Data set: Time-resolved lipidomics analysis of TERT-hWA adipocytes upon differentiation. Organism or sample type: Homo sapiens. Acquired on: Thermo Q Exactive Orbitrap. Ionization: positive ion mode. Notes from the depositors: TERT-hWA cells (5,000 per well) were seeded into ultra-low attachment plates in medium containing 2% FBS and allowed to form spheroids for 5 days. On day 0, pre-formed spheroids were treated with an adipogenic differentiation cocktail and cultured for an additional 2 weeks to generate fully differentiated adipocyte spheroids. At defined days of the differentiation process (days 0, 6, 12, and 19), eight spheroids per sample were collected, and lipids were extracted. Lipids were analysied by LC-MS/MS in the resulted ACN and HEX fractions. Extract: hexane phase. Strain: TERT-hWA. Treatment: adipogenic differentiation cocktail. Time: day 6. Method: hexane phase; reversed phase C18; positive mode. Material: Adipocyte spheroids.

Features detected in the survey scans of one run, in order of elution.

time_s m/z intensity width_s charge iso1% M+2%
763 299.147 4.3e4 123 - - -
763 278.269 3.3e4 48 - - -
765 286.238 4.4e4 123 - - -
765 337.235 3.5e4 37 - - -
768 533.458 2.1e5 13 - - -
768 579.418 2.0e5 19 1 40 -
768 775.530 1.5e5 16 - - -
768 795.612 5.1e4 11 - - -
771 488.504 7.3e4 16 - - -
771 886.770 4.6e4 177 - - -
771 308.207 4.3e4 136 - - -
771 294.264 3.7e4 19 - - -
773 618.544 1.4e5 16 - - -
773 624.506 7.4e4 19 - - -
773 514.876 7.2e4 350 - - -
773 393.288 7.1e4 37 - - -
773 285.243 7.1e4 53 - - -
773 436.871 7.0e4 284 - - -
773 604.790 5.7e4 488 - - -
773 417.378 5.2e4 241 - - -
773 294.192 5.2e4 99 - - -
773 494.831 4.9e4 91 - - -
773 326.342 4.3e4 24 - - -
776 776.561 2.0e5 11 - - -
776 1083.931 1.8e5 13 - - -
776 781.517 1.5e5 13 - - -
776 782.521 1.5e5 11 - - -
776 540.480 1.1e5 13 - - -
776 790.657 7.8e4 21 - - -
776 896.798 7.7e4 404 - - -
776 723.514 7.5e4 21 - - -
776 260.194 7.3e4 19 - - -
776 402.358 6.8e4 131 - - -
776 426.842 6.6e4 196 - - -
776 465.378 6.5e4 383 - - -
776 442.289 6.1e4 16 - - -
776 538.800 6.1e4 439 - - -
776 280.175 5.8e4 56 - - -
776 468.891 5.6e4 147 - - -
776 359.254 5.4e4 353 - - -
